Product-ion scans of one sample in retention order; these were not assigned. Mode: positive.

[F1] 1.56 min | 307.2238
109.1004 ... 6
136.1241 ... 4
136.9969 ... 6
137.0987 ... 5
147.8948 ... 4
154.9823 ... 4
161.9645 ... 4
162.9284 ... 4
174.9686 ... 5
183.1333 ... 4
214.9844 ... 4
225.8749 ... 4
225.9736 ... 6
226.9290 ... 4
230.9620 ... 5
245.1808 ... 4
267.2234 ... 4
287.0432 ... 4
305.1566 ... 11
305.2083 ... 4
307.2240 ... 100

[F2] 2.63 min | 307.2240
95.0804 ... 4
105.0741 ... 7
136.9730 ... 5
148.9520 ... 5
149.1318 ... 6
175.1456 ... 5
175.9996 ... 5
200.8581 ... 5
214.9904 ... 6
230.9589 ... 13
248.9693 ... 4
259.2064 ... 6
261.2271 ... 5
265.1195 ... 6
265.3108 ... 4
266.9144 ... 5
269.1009 ... 5
272.8834 ... 4
277.1393 ... 7
279.0576 ... 5
293.0700 ... 6
305.1516 ... 11
305.2567 ... 5
307.2240 ... 100

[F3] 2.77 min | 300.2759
122.1055 ... 10
137.1290 ... 9
140.1426 ... 13
149.0953 ... 9
153.1320 ... 10
160.0100 ... 9
162.9744 ... 26
166.1322 ... 10
173.0573 ... 9
179.0649 ... 10
180.1585 ... 9
180.9823 ... 15
182.0871 ... 9
189.1646 ... 10
195.0978 ... 9
198.9978 ... 9
199.1048 ... 9
205.0856 ... 9
207.1727 ... 9
211.0568 ... 11
215.0745 ... 9
221.1173 ... 10
221.9823 ... 9
227.0969 ... 9
227.1839 ... 11
239.2308 ... 9
240.9874 ... 30
243.0569 ... 9
253.0620 ... 9
253.2128 ... 18
255.1019 ... 9
257.1340 ... 9
261.1870 ... 9
263.1624 ... 17
270.9911 ... 12
300.2769 ... 100

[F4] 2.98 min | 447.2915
122.1058 ... 6
138.0980 ... 6
150.1226 ... 7
151.0752 ... 8
162.9742 ... 8
185.1156 ... 7
202.9110 ... 7
204.1462 ... 6
217.1284 ... 8
231.0975 ... 10
249.0824 ... 10
249.1389 ... 7
257.1182 ... 6
267.0576 ... 11
271.0895 ... 6
272.1030 ... 6
273.1645 ... 7
277.1028 ... 7
279.1913 ... 7
317.1393 ... 11
340.1440 ... 8
342.2100 ... 8
360.1671 ... 6
365.0674 ... 8
370.1272 ... 7
389.1975 ... 8
396.1861 ... 7
403.1673 ... 11
405.0533 ... 6
408.2641 ... 7
409.2177 ... 7
430.1982 ... 8
445.1872 ... 7
445.2367 ... 7
445.3214 ... 8
447.2932 ... 100

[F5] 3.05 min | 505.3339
95.0862 ... 7
107.9683 ... 7
111.0423 ... 6
174.0249 ... 8
179.1103 ... 7
200.0493 ... 6
206.1702 ... 8
235.1298 ... 6
255.2324 ... 7
267.1748 ... 6
275.1318 ... 6
285.1193 ... 8
293.2063 ... 7
307.2232 ... 6
317.1358 ... 7
321.1357 ... 6
322.0993 ... 6
332.1529 ... 6
337.1262 ... 6
339.1903 ... 7
339.9715 ... 7
340.0674 ... 7
363.1534 ... 6
366.1939 ... 7
380.1689 ... 6
382.8784 ... 6
389.1583 ... 7
390.9428 ... 6
418.0498 ... 7
424.8239 ... 6
430.0208 ... 8
430.0496 ... 6
453.2611 ... 6
478.1177 ... 6
502.3078 ... 7
505.3348 ... 100

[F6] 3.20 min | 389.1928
148.1247 ... 10
151.0335 ... 10
169.0513 ... 11
169.1264 ... 10
175.0739 ... 10
187.0699 ... 10
198.1116 ... 11
203.1025 ... 20
217.1283 ... 14
236.0583 ... 11
239.0706 ... 10
253.1348 ... 10
256.1201 ... 12
257.1160 ... 17
267.0802 ... 11
268.2622 ... 12
269.1235 ... 12
271.1225 ... 18
274.1718 ... 12
278.1107 ... 12
281.1535 ... 11
289.1443 ... 10
304.1191 ... 10
311.1359 ... 14
313.1733 ... 18
325.1674 ... 10
337.2356 ... 12
339.1597 ... 11
354.2350 ... 12
357.1631 ... 37
358.1686 ... 16
371.2190 ... 16
373.1871 ... 19
387.1685 ... 19
387.2455 ... 11
389.1894 ... 100

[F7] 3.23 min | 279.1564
97.0662 ... 4
101.0030 ... 10
119.9186 ... 4
121.0611 ... 4
127.1154 ... 4
127.8592 ... 4
138.0558 ... 4
143.0865 ... 5
144.9998 ... 4
151.0188 ... 4
154.1336 ... 4
168.0901 ... 4
169.0617 ... 4
182.1166 ... 4
183.0737 ... 12
187.1057 ... 4
195.1478 ... 5
200.9482 ... 4
201.0837 ... 7
203.0629 ... 4
203.1044 ... 100
204.1084 ... 23
205.0172 ... 5
217.1899 ... 4
219.0830 ... 4
221.1178 ... 8
222.1193 ... 5
225.1606 ... 4
231.2517 ... 4
232.0090 ... 4
240.0706 ... 7
240.1120 ... 5
261.1462 ... 5
262.1819 ... 4
277.1415 ... 11
279.1568 ... 44

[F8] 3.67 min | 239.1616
46.0070 ... 8
101.9519 ... 7
123.1174 ... 6
131.0841 ... 7
135.1160 ... 6
137.0427 ... 7
145.0670 ... 8
145.1030 ... 7
146.0975 ... 7
149.0687 ... 7
149.0944 ... 12
151.1116 ... 8
158.0677 ... 8
161.0945 ... 6
161.1349 ... 6
162.9743 ... 39
165.9888 ... 6
167.9303 ... 10
171.1228 ... 7
180.0946 ... 8
180.9755 ... 15
181.9583 ... 7
185.0805 ... 7
187.0897 ... 7
191.1062 ... 9
191.9748 ... 7
193.1232 ... 8
195.1396 ... 8
199.9791 ... 7
208.1209 ... 8
211.1061 ... 6
214.0980 ... 9
217.0963 ... 9
237.1094 ... 18
237.1389 ... 7
239.1621 ... 100

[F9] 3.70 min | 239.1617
111.0381 ... 6
117.0741 ... 9
117.9132 ... 6
123.1173 ... 6
130.9769 ... 6
133.0900 ... 8
135.0789 ... 8
143.0508 ... 8
145.1005 ... 6
149.0929 ... 6
155.1038 ... 6
157.1005 ... 6
158.0674 ... 9
162.9739 ... 27
163.0606 ... 7
163.9717 ... 8
166.9954 ... 7
170.1089 ... 7
173.0914 ... 6
180.0945 ... 7
180.9866 ... 8
181.1189 ... 7
182.0307 ... 7
182.1086 ... 6
185.1427 ... 8
188.0489 ... 8
191.9720 ... 6
193.1172 ... 6
194.0817 ... 6
196.1138 ... 7
198.9923 ... 7
206.0701 ... 7
207.0914 ... 7
209.9855 ... 6
229.0658 ... 7
239.1614 ... 100

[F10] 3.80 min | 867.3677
192.1208 ... 5
263.1399 ... 5
263.3175 ... 4
266.1250 ... 5
271.1157 ... 5
295.2237 ... 4
304.9493 ... 5
317.0400 ... 6
321.1034 ... 5
322.1742 ... 6
345.1357 ... 5
348.0443 ... 6
349.1628 ... 5
362.0883 ... 6
377.2368 ... 4
394.8600 ... 6
398.8963 ... 7
417.2118 ... 5
429.2038 ... 6
430.8134 ... 6
432.2190 ... 6
437.1896 ... 7
437.2484 ... 4
438.1980 ... 7
444.1002 ... 5
450.2533 ... 5
453.1669 ... 100
454.1682 ... 24
455.1632 ... 17
456.1650 ... 5
537.4902 ... 5
538.1086 ... 5
539.1803 ... 6
602.7579 ... 6
630.9913 ... 5
822.0160 ... 5

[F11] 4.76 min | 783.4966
121.0722 ... 8
159.0398 ... 8
173.0889 ... 8
177.0785 ... 9
203.1096 ... 9
206.0416 ... 8
222.0626 ... 8
255.2070 ... 8
275.1638 ... 14
291.1244 ... 8
293.1041 ... 8
293.9532 ... 10
318.1574 ... 9
319.2020 ... 8
325.2133 ... 10
331.1816 ... 8
341.2014 ... 8
343.2243 ... 13
369.2115 ... 10
385.2319 ... 16
386.2407 ... 32
401.2268 ... 56
402.2348 ... 17
403.2448 ... 100
404.2493 ... 17
405.2509 ... 12
407.2153 ... 10
407.2756 ... 8
419.2381 ... 14
420.2379 ... 14
576.9049 ... 9
582.8141 ... 9
644.7441 ... 8
701.6898 ... 8
710.2246 ... 8
781.4947 ... 9

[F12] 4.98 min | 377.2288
115.0759 ... 6
145.1004 ... 5
156.0370 ... 5
157.0933 ... 6
158.9644 ... 6
165.0924 ... 6
170.0543 ... 11
172.0090 ... 6
189.1667 ... 6
191.1400 ... 7
193.0792 ... 5
203.1123 ... 6
204.1119 ... 6
209.1125 ... 5
212.9287 ... 5
228.0607 ... 5
234.1206 ... 6
234.1599 ... 6
235.1289 ... 28
245.1464 ... 5
257.0701 ... 5
262.1721 ... 6
263.1640 ... 12
286.1570 ... 6
290.1842 ... 8
301.1866 ... 6
331.1866 ... 37
332.1890 ... 14
359.2140 ... 18
360.2084 ... 6
361.2418 ... 6
362.2358 ... 7
375.1548 ... 6
375.2133 ... 100
375.2547 ... 8
377.2286 ... 73

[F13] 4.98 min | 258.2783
64.0316 ... 8
86.0689 ... 10
107.0825 ... 7
119.0896 ... 11
158.0998 ... 8
163.0504 ... 9
179.9623 ... 8
187.0512 ... 10
189.1092 ... 9
189.1667 ... 8
195.1394 ... 7
204.1374 ... 8
210.0892 ... 8
212.9200 ... 8
213.0856 ... 8
216.9260 ... 8
220.1358 ... 8
225.0351 ... 10
229.1650 ... 10
256.2653 ... 8
258.2810 ... 100

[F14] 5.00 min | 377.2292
107.0870 ... 6
144.0977 ... 8
166.2169 ... 8
173.0600 ... 7
182.0844 ... 8
190.1151 ... 7
197.1352 ... 6
217.9033 ... 7
220.1536 ... 7
222.1366 ... 7
232.1363 ... 6
235.1314 ... 49
236.1318 ... 7
250.1555 ... 11
257.1596 ... 6
264.1658 ... 6
265.1389 ... 6
275.1608 ... 9
280.8591 ... 7
287.1613 ... 7
288.1748 ... 12
291.1556 ... 6
303.1309 ... 6
315.1960 ... 7
317.1529 ... 6
329.1815 ... 7
330.9605 ... 6
331.1865 ... 50
332.1953 ... 14
333.3036 ... 8
338.9630 ... 6
343.2214 ... 10
359.2216 ... 15
375.1420 ... 10
375.2140 ... 76
377.2277 ... 100

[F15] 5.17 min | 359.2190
107.0501 ... 6
109.0677 ... 7
117.0732 ... 6
133.0601 ... 7
151.0753 ... 7
161.0967 ... 7
163.1120 ... 11
168.0904 ... 9
178.0752 ... 6
183.1162 ... 12
185.1402 ... 8
195.1197 ... 7
198.1399 ... 6
199.1075 ... 6
209.1301 ... 10
213.1341 ... 6
219.1245 ... 6
233.1612 ... 7
242.1676 ... 9
249.1507 ... 7
269.1936 ... 9
275.1640 ... 33
277.1656 ... 21
289.1753 ... 6
295.1729 ... 6
299.1698 ... 6
300.1310 ... 6
301.1743 ... 9
301.2181 ... 6
313.1799 ... 7
327.3826 ... 6
328.6874 ... 8
341.2094 ... 8
343.2356 ... 6
357.2067 ... 7
359.2190 ... 100

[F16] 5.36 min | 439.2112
136.9753 ... 7
140.9613 ... 4
145.1029 ... 5
157.0206 ... 6
172.0325 ... 5
185.1291 ... 5
201.0978 ... 5
209.0751 ... 6
212.1106 ... 6
221.1174 ... 5
232.0120 ... 6
249.1514 ... 5
252.1637 ... 5
276.1395 ... 4
277.9051 ... 4
282.1547 ... 5
286.9826 ... 5
293.0699 ... 5
302.1476 ... 5
302.1822 ... 8
323.2218 ... 6
324.1169 ... 5
327.1589 ... 5
352.1219 ... 4
353.8681 ... 5
358.2093 ... 5
359.1818 ... 6
359.2184 ... 7
371.1752 ... 5
373.1543 ... 5
373.3042 ... 4
379.2263 ... 5
385.1481 ... 5
421.2461 ... 4
437.2393 ... 27
439.2125 ... 100

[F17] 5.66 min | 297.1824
107.0953 ... 7
111.1178 ... 8
123.1151 ... 5
130.0788 ... 6
133.1084 ... 6
153.0903 ... 5
155.1112 ... 5
158.1926 ... 5
162.9514 ... 5
163.1191 ... 5
175.1531 ... 6
179.1433 ... 10
180.9877 ... 5
181.1136 ... 6
185.1346 ... 5
203.1323 ... 5
212.0527 ... 5
214.9171 ... 5
215.0425 ... 6
220.9370 ... 5
221.1175 ... 5
229.1231 ... 5
231.1762 ... 5
235.2092 ... 5
235.9943 ... 6
251.1964 ... 9
252.1986 ... 5
257.2508 ... 9
258.2502 ... 5
258.2796 ... 5
277.2145 ... 15
277.2686 ... 5
278.2168 ... 6
295.0632 ... 7
295.2170 ... 9
297.1834 ... 100

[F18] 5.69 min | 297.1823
106.9266 ... 4
107.0810 ... 3
121.0674 ... 3
131.0864 ... 3
135.1163 ... 3
137.0965 ... 3
142.0790 ... 3
161.1299 ... 3
162.9896 ... 3
171.0968 ... 5
179.1389 ... 5
185.1617 ... 3
191.0384 ... 3
193.0841 ... 4
201.1093 ... 4
207.2147 ... 3
219.1038 ... 3
220.0475 ... 4
239.1479 ... 4
245.1623 ... 3
251.1410 ... 3
253.2618 ... 3
257.2460 ... 8
259.2834 ... 3
265.2234 ... 3
271.1749 ... 4
271.2142 ... 3
276.2026 ... 4
277.0632 ... 4
277.1664 ... 3
277.2148 ... 4
278.7553 ... 3
279.2292 ... 6
295.1282 ... 3
295.2231 ... 4
297.1823 ... 100

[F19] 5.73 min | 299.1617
93.0671 ... 4
105.0681 ... 4
109.1020 ... 5
133.0879 ... 5
136.0871 ... 4
137.1316 ... 4
143.1082 ... 4
151.1121 ... 4
157.0683 ... 9
160.8548 ... 4
177.1274 ... 5
179.1439 ... 7
183.1255 ... 4
185.1050 ... 4
205.1258 ... 4
211.1555 ... 5
216.2674 ... 4
219.1747 ... 5
227.0553 ... 5
241.0910 ... 5
241.1633 ... 5
241.9911 ... 4
253.2128 ... 4
257.2478 ... 8
259.0602 ... 9
260.0693 ... 5
267.1979 ... 6
277.0712 ... 6
280.1529 ... 5
283.0920 ... 4
294.2572 ... 4
295.0892 ... 4
297.1217 ... 5
297.1826 ... 100
297.2384 ... 5
299.1636 ... 37

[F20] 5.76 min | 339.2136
107.0480 ... 7
121.0985 ... 7
133.0982 ... 10
135.0836 ... 9
149.1003 ... 7
156.0397 ... 7
165.0515 ... 65
166.0544 ... 7
179.1451 ... 7
185.0940 ... 9
187.8362 ... 7
191.1347 ... 7
193.1569 ... 7
199.1047 ... 7
201.1375 ... 7
210.1222 ... 7
221.1433 ... 7
252.2556 ... 7
259.2930 ... 7
261.1390 ... 7
276.1232 ... 7
289.1777 ... 14
291.1958 ... 19
293.2125 ... 12
299.1618 ... 87
300.1663 ... 22
301.1644 ... 8
307.1895 ... 7
308.1904 ... 7
318.1611 ... 7
321.2064 ... 33
322.1638 ... 9
322.2037 ... 9
323.2026 ... 9
324.2175 ... 7
339.2139 ... 100

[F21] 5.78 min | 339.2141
137.0560 ... 6
152.1142 ... 4
154.0596 ... 4
156.0367 ... 4
165.0525 ... 40
166.0573 ... 5
167.0674 ... 6
177.1262 ... 4
179.0699 ... 5
179.1384 ... 6
208.1094 ... 4
215.1710 ... 4
219.2157 ... 4
221.1534 ... 9
231.0007 ... 4
235.1713 ... 7
237.1089 ... 4
241.1371 ... 4
247.2107 ... 4
259.1743 ... 4
273.1809 ... 4
275.2007 ... 4
288.2417 ... 4
289.1786 ... 16
291.1938 ... 14
292.1931 ... 6
293.2062 ... 6
299.1011 ... 4
299.1612 ... 12
302.1996 ... 4
305.2043 ... 4
307.1904 ... 8
321.2048 ... 13
322.2061 ... 10
337.1020 ... 5
339.2143 ... 100

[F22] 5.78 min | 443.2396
106.1090 ... 9
128.0574 ... 7
131.9011 ... 7
144.8849 ... 7
149.0954 ... 7
164.0508 ... 7
167.0717 ... 9
170.0726 ... 8
175.0714 ... 8
198.0995 ... 13
199.0738 ... 15
203.1133 ... 8
205.0838 ... 40
206.1216 ... 7
213.0250 ... 7
215.1020 ... 14
220.1124 ... 12
231.1001 ... 21
245.1137 ... 100
246.1163 ... 28
255.1339 ... 7
261.1936 ... 7
269.1486 ... 8
273.1484 ... 7
275.1087 ... 8
285.1454 ... 26
286.1573 ... 11
292.9269 ... 7
315.1626 ... 10
339.1929 ... 21
340.1977 ... 13
395.1766 ... 8
397.1990 ... 29
441.2586 ... 11
441.3004 ... 13
443.2398 ... 19

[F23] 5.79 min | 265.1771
94.0720 ... 8
95.0473 ... 8
97.9940 ... 8
109.1004 ... 7
111.0423 ... 6
119.0854 ... 6
124.1220 ... 6
125.0617 ... 13
127.0863 ... 6
129.0675 ... 7
131.0931 ... 8
133.1015 ... 7
135.1159 ... 6
136.1288 ... 6
137.0592 ... 14
139.1126 ... 6
145.0981 ... 11
156.0272 ... 8
165.0930 ... 7
166.0656 ... 6
173.0967 ... 6
178.1395 ... 6
179.1435 ... 100
180.1457 ... 7
192.0878 ... 8
193.1615 ... 12
195.0729 ... 6
198.1005 ... 7
205.1940 ... 6
206.0788 ... 8
214.1038 ... 8
222.1555 ... 6
223.0929 ... 6
249.0758 ... 6
263.1690 ... 8
265.1766 ... 26

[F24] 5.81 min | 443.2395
110.0349 ... 8
164.0822 ... 11
167.0692 ... 6
175.0718 ... 5
180.0751 ... 5
187.0739 ... 6
189.0848 ... 5
193.0840 ... 5
198.1012 ... 7
199.0724 ... 6
204.1114 ... 5
205.0837 ... 57
206.0879 ... 12
215.1036 ... 9
217.1189 ... 5
221.0798 ... 5
231.0987 ... 13
233.1121 ... 6
239.1035 ... 7
241.1217 ... 6
243.1379 ... 8
245.1151 ... 100
246.1194 ... 13
251.1537 ... 6
267.1378 ... 5
269.1489 ... 7
285.1456 ... 73
286.1487 ... 10
313.1833 ... 6
316.1603 ... 5
339.1937 ... 15
379.1878 ... 11
397.2008 ... 26
398.2010 ... 8
441.2316 ... 6
443.2409 ... 16

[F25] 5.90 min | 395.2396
97.0643 ... 7
110.0379 ... 7
133.0625 ... 6
155.0890 ... 6
158.9595 ... 6
165.0669 ... 6
167.0855 ... 6
176.1158 ... 7
180.1213 ... 7
181.0869 ... 6
203.1409 ... 6
211.1322 ... 7
223.1282 ... 6
224.9756 ... 8
233.1480 ... 17
234.1655 ... 8
235.1309 ... 85
236.1343 ... 20
249.1464 ... 26
263.1583 ... 8
281.0828 ... 6
281.2030 ... 7
307.1493 ... 12
307.2523 ... 10
317.2232 ... 7
318.2675 ... 7
323.1648 ... 7
333.2021 ... 6
349.6728 ... 7
361.2319 ... 43
362.2353 ... 15
364.2491 ... 7
377.2272 ... 9
381.0892 ... 7
393.2145 ... 15
395.2389 ... 100

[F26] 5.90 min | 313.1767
57.9151 ... 6
105.0334 ... 9
109.0611 ... 8
128.0552 ... 6
135.0466 ... 9
146.0659 ... 7
147.1166 ... 7
151.0043 ... 8
153.0410 ... 6
162.1014 ... 7
163.1471 ... 8
166.9363 ... 6
181.0992 ... 9
185.1292 ... 8
199.1103 ... 7
205.1207 ... 11
218.1062 ... 12
225.1339 ... 11
228.0819 ... 7
233.8682 ... 6
237.7434 ... 7
241.0692 ... 7
247.0481 ... 7
247.1952 ... 8
247.2515 ... 7
253.0654 ... 7
264.0125 ... 11
273.1843 ... 11
273.9217 ... 6
281.1596 ... 8
293.8952 ... 9
297.1969 ... 8
298.1481 ... 7
313.1773 ... 100

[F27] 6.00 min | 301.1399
49.0025 ... 5
70.9188 ... 5
107.0850 ... 7
117.0655 ... 6
121.0612 ... 7
129.0684 ... 10
167.1086 ... 7
171.0811 ... 6
175.1531 ... 7
179.1393 ... 6
189.0875 ... 6
189.1614 ... 5
191.9968 ... 6
214.0834 ... 6
235.0597 ... 7
245.0770 ... 14
253.2165 ... 5
259.1569 ... 4
259.2801 ... 5
260.1044 ... 6
267.1325 ... 7
267.1914 ... 6
276.1529 ... 5
279.0484 ... 6
283.1487 ... 6
299.1420 ... 6
299.1661 ... 7
301.1379 ... 100

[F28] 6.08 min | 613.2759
95.0843 ... 2
232.1407 ... 2
246.1599 ... 6
301.1402 ... 23
302.1432 ... 6
333.2032 ... 16
334.2051 ... 4
335.1261 ... 100
335.2574 ... 2
336.1272 ... 18
336.1830 ... 2
337.1302 ... 7

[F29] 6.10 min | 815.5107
127.1043 ... 5
153.0854 ... 6
154.0893 ... 6
159.1252 ... 9
161.1324 ... 5
179.0648 ... 5
223.0246 ... 6
231.1430 ... 5
249.1328 ... 6
260.1269 ... 11
273.1449 ... 5
287.1919 ... 6
319.0598 ... 6
331.1418 ... 7
343.2234 ... 5
355.1575 ... 7
364.8775 ... 6
367.2460 ... 5
370.2116 ... 5
387.0843 ... 6
393.1656 ... 6
419.2358 ... 9
420.1769 ... 5
421.2546 ... 5
427.2314 ... 6
443.2412 ... 6
450.1734 ... 5
452.3423 ... 6
470.2520 ... 5
534.2748 ... 5
540.9198 ... 6
541.3411 ... 8
551.3054 ... 7
673.7784 ... 6
813.9907 ... 6
815.5091 ... 100

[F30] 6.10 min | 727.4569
149.0979 ... 7
153.0509 ... 7
166.0811 ... 8
170.0934 ... 7
205.0231 ... 9
210.1068 ... 7
211.1524 ... 9
220.9341 ... 9
221.1501 ... 8
226.9622 ... 11
229.1171 ... 7
232.1365 ... 7
234.0082 ... 8
265.1099 ... 15
271.1716 ... 9
286.1338 ... 9
287.2324 ... 9
292.0489 ... 8
295.1932 ... 7
309.1974 ... 7
310.1887 ... 10
317.0686 ... 8
337.1665 ... 7
347.2023 ... 7
361.1613 ... 8
369.2396 ... 8
375.1902 ... 8
420.2422 ... 10
430.9996 ... 7
443.2664 ... 8
445.2925 ... 7
452.2365 ... 8
489.3192 ... 10
636.2220 ... 9
725.4258 ... 7
727.4568 ... 100

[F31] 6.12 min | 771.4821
147.0127 ... 6
147.0803 ... 6
149.1027 ... 7
167.1060 ... 8
174.0301 ... 6
177.1209 ... 7
217.0845 ... 5
220.9298 ... 6
239.0929 ... 7
247.2013 ... 5
251.0179 ... 6
255.1466 ... 5
255.1688 ... 5
280.1592 ... 6
280.9126 ... 5
302.1339 ... 5
302.8989 ... 7
308.1273 ... 6
317.1039 ... 5
338.2380 ... 5
347.1576 ... 5
355.2436 ... 5
360.0123 ... 5
387.9265 ... 5
389.1740 ... 5
410.2330 ... 6
423.2256 ... 5
455.2038 ... 5
474.8378 ... 6
494.5764 ... 6
495.2228 ... 5
498.8943 ... 5
501.2423 ... 5
650.5687 ... 5
690.3012 ... 5
771.4847 ... 100

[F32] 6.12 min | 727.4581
161.0894 ... 6
171.0863 ... 6
177.0917 ... 6
201.0841 ... 6
205.0116 ... 8
205.1256 ... 6
230.1334 ... 7
232.1425 ... 6
241.1185 ... 6
251.1062 ... 6
253.0749 ... 6
253.1794 ... 8
259.1679 ... 7
269.1172 ... 6
301.1440 ... 7
306.0522 ... 6
309.2057 ... 6
319.1877 ... 6
321.1214 ... 6
333.1990 ... 6
337.1883 ... 7
346.1312 ... 8
351.1591 ... 6
401.2451 ... 6
403.2369 ... 6
413.2543 ... 6
419.2409 ... 6
421.2422 ... 6
457.9680 ... 7
479.2673 ... 7
517.2396 ... 7
523.2271 ... 8
525.5195 ... 7
567.3459 ... 7
651.3710 ... 7
727.4589 ... 100

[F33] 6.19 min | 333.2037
107.0871 ... 10
111.1136 ... 10
118.0365 ... 9
131.0892 ... 15
133.1015 ... 12
144.1026 ... 11
145.0622 ... 10
145.1050 ... 10
148.9715 ... 11
151.1168 ... 11
165.1311 ... 11
167.0571 ... 10
175.1109 ... 10
183.1361 ... 11
191.1126 ... 12
192.1109 ... 10
193.1596 ... 10
205.1253 ... 9
206.1299 ... 19
207.1001 ... 13
211.1408 ... 9
229.1548 ... 9
232.1375 ... 19
245.1030 ... 11
245.1483 ... 14
246.1511 ... 9
247.1333 ... 22
261.1422 ... 10
266.1219 ... 13
273.1440 ... 66
274.1448 ... 27
278.2404 ... 11
287.1624 ... 20
305.1233 ... 12
331.1439 ... 10
333.2040 ... 100

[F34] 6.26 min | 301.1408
60.0612 ... 3
107.0872 ... 3
117.0686 ... 3
119.0811 ... 2
121.1051 ... 3
125.0996 ... 2
129.0662 ... 3
135.1137 ... 2
145.1019 ... 2
165.1310 ... 2
174.1616 ... 4
179.1105 ... 2
179.1425 ... 3
186.1326 ... 3
197.0964 ... 2
201.1291 ... 2
202.0309 ... 2
209.1358 ... 2
211.1525 ... 3
212.1575 ... 2
214.1622 ... 2
219.1128 ... 2
232.9379 ... 2
244.1414 ... 2
246.0787 ... 3
253.1036 ... 3
253.1289 ... 3
255.1818 ... 3
257.1868 ... 3
258.0480 ... 2
258.2782 ... 2
276.3317 ... 3
281.1397 ... 3
287.1313 ... 2
299.1836 ... 3
301.1411 ... 100

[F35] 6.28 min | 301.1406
117.0678 ... 3
125.0973 ... 3
128.0552 ... 3
131.0838 ... 4
137.0616 ... 4
141.0711 ... 4
143.1319 ... 3
161.1324 ... 3
170.1116 ... 3
175.1426 ... 3
179.0838 ... 5
180.1534 ... 3
189.1614 ... 3
189.9698 ... 4
199.1440 ... 3
208.1554 ... 4
209.1242 ... 3
213.1846 ... 4
214.1718 ... 4
215.1681 ... 3
225.1677 ... 3
226.1713 ... 3
238.0964 ... 3
240.2417 ... 3
241.1743 ... 3
243.1378 ... 3
245.0710 ... 4
249.1547 ... 3
257.1598 ... 3
265.0840 ... 3
274.1721 ... 3
283.1773 ... 4
286.2247 ... 4
296.2987 ... 4
299.1950 ... 3
301.1411 ... 100

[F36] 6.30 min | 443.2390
147.0806 ... 18
164.0856 ... 23
166.0621 ... 36
171.0811 ... 19
199.0728 ... 50
200.0803 ... 33
205.0836 ... 28
207.0984 ... 61
211.0554 ... 20
219.0977 ... 38
229.0748 ... 21
245.1160 ... 22
247.1326 ... 87
259.1334 ... 17
267.1260 ... 18
277.1063 ... 23
285.1465 ... 58
286.1507 ... 17
287.1607 ... 100
288.1654 ... 29
299.1659 ... 17
300.1286 ... 20
301.1812 ... 40
317.1360 ... 100
318.1410 ... 18
325.1775 ... 100
339.1932 ... 23
341.1881 ... 16
342.1732 ... 19
354.2016 ... 17
359.1821 ... 99
399.2100 ... 20
409.2341 ... 39
411.2489 ... 19
441.2620 ... 82
443.2374 ... 28

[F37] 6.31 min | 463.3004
130.0788 ... 8
142.0576 ... 8
156.0755 ... 9
159.0975 ... 7
171.1150 ... 8
178.9133 ... 9
187.0840 ... 7
187.1466 ... 7
195.0979 ... 9
211.0581 ... 9
215.0892 ... 7
219.1774 ... 8
226.0216 ... 10
229.0869 ... 11
233.1108 ... 7
253.1023 ... 8
254.1067 ... 7
279.0555 ... 11
280.1559 ... 9
288.1572 ... 8
299.0078 ... 7
300.8967 ... 7
326.2668 ... 8
337.2468 ... 7
347.1831 ... 7
353.1012 ... 7
354.1454 ... 7
359.2159 ... 7
360.1898 ... 7
393.2132 ... 10
395.1450 ... 7
424.9634 ... 8
460.3477 ... 8
461.2210 ... 13
461.2784 ... 7
463.3036 ... 100

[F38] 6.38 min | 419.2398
123.0446 ... 12
135.0443 ... 10
171.0760 ... 9
175.1100 ... 10
191.1046 ... 9
193.0841 ... 11
194.0893 ... 10
206.0854 ... 15
207.0999 ... 16
210.1514 ... 16
217.1167 ... 10
219.0997 ... 100
220.1024 ... 18
233.1147 ... 18
234.1192 ... 12
235.1279 ... 37
246.1240 ... 30
247.1275 ... 14
249.1643 ... 11
260.1302 ... 9
261.1103 ... 10
262.1129 ... 11
273.1080 ... 14
287.1656 ... 16
291.1203 ... 42
292.1204 ... 13
315.1960 ... 10
331.1501 ... 18
336.2062 ... 12
337.2304 ... 18
355.2176 ... 15
375.2056 ... 11
385.2360 ... 96
385.2874 ... 9
386.2361 ... 19
417.2653 ... 12

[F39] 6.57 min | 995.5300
105.0701 ... 10
106.0721 ... 9
149.0614 ... 12
161.0612 ... 18
178.9852 ... 10
187.1140 ... 11
189.0903 ... 9
193.0822 ... 9
229.1199 ... 11
240.1276 ... 10
243.1040 ... 10
243.1370 ... 10
257.1500 ... 15
261.1124 ... 14
286.1877 ... 9
291.1278 ... 16
311.1954 ... 9
327.1879 ... 12
329.1706 ... 14
339.1905 ... 12
377.1984 ... 10
395.1870 ... 12
408.1960 ... 11
423.3076 ... 9
427.2582 ... 9
429.2208 ... 13
440.2586 ... 10
461.2006 ... 10
495.2366 ... 10
511.3119 ... 10
595.2890 ... 9
597.3030 ... 10
633.2935 ... 9
976.5677 ... 10
991.5799 ... 12
995.5349 ... 100

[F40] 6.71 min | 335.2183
105.0722 ... 7
126.0966 ... 6
131.0862 ... 6
132.0841 ... 6
137.0942 ... 6
145.0743 ... 7
156.1143 ... 6
162.9718 ... 6
171.1203 ... 6
177.0918 ... 6
181.1244 ... 6
185.1536 ... 5
191.1087 ... 6
197.1312 ... 6
205.1237 ... 6
206.1232 ... 9
208.1382 ... 6
223.1335 ... 21
233.1528 ... 15
234.1581 ... 70
235.1304 ... 6
235.1673 ... 15
249.1517 ... 11
252.1956 ... 6
273.1803 ... 9
275.1653 ... 10
278.1908 ... 8
291.1964 ... 100
291.2841 ... 7
292.1965 ... 11
300.1758 ... 6
317.2148 ... 9
319.2280 ... 26
327.3752 ... 6
333.1986 ... 8
335.2158 ... 16

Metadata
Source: Cyanobacteria
MS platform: maXis
Preparation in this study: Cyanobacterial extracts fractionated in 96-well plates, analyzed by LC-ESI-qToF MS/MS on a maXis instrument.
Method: LC-ESI-qToF MS/MS, maXis
Study: Cyanobacteria
MassIVE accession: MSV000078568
